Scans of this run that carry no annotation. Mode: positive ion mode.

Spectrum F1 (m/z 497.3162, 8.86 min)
133.086 69; 144.075 165; 217.100 102; 282.277 54; 333.189 77; 377.209 72; 494.300 59; 497.315 1000

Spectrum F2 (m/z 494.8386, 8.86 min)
133.085 203; 144.074 142; 177.111 328; 221.130 153; 238.161 158; 282.275 1000; 283.278 195; 289.164 130; 377.213 320

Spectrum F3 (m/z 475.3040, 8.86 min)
133.086 73; 144.079 62; 282.276 1000; 283.279 152; 289.161 57; 377.212 60; 399.262 50; 472.795 60; 473.339 206; 475.303 809

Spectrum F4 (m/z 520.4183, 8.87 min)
162.990 67; 180.995 53; 282.188 78; 282.276 1000; 283.278 305; 359.200 57

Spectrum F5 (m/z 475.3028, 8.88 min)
133.086 53; 144.078 46; 238.168 48; 282.277 1000; 283.281 202; 333.192 86; 375.205 43; 473.343 163; 475.302 714

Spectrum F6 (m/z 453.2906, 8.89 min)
177.112 151; 377.209 79; 453.289 1000

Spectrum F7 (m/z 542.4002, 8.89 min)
215.127 105; 283.260 125; 340.318 52; 542.400 1000

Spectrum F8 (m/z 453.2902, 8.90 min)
133.084 167; 144.072 125; 453.291 1000

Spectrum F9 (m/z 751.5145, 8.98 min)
133.085 14; 751.515 1000

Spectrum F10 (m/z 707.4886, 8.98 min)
707.489 1000

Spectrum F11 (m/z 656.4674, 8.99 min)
133.085 55; 177.110 48; 183.205 28; 221.133 24; 308.296 25; 309.291 28; 459.277 51; 656.469 1000

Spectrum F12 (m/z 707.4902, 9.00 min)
133.085 7; 707.491 1000

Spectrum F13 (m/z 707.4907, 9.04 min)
707.489 1000

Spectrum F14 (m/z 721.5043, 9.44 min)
283.256 46; 721.504 1000

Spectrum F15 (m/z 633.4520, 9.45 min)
633.455 1000

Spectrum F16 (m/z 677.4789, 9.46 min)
177.111 15; 677.478 1000

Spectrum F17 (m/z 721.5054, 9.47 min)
719.423 53; 721.508 1000

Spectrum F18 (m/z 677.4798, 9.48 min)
677.480 1000

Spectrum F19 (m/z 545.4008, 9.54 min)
545.399 1000

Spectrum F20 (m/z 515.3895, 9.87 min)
513.358 32; 515.388 1000

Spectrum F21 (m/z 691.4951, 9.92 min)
133.083 15; 691.494 1000

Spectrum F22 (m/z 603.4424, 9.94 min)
601.393 26; 603.443 1000

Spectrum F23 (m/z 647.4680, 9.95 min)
133.088 9; 647.469 1000

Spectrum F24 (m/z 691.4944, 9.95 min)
691.497 1000

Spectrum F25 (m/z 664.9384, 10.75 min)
133.087 159; 144.077 141; 166.090 112; 664.937 1000

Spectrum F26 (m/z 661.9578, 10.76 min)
133.087 954; 144.075 1000; 155.098 409; 166.086 663; 177.109 576; 332.182 354; 333.181 542; 377.207 458; 421.243 556; 659.466 496

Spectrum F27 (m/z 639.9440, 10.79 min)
133.085 1000; 144.076 442; 166.088 681; 177.110 841; 188.098 568; 221.133 254; 377.217 307; 421.234 343

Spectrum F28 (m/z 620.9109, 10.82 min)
133.085 167; 144.075 119; 166.089 74; 177.112 71; 188.101 71; 333.182 69; 620.908 1000

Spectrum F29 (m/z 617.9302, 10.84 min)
133.085 1000; 144.074 278; 177.110 346; 188.099 633; 613.343 218; 615.439 353

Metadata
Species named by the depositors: Homo sapiens
Mass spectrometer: maXis
Material: child mattress dust
Health: no asthma
Dataset: Mattress Dust
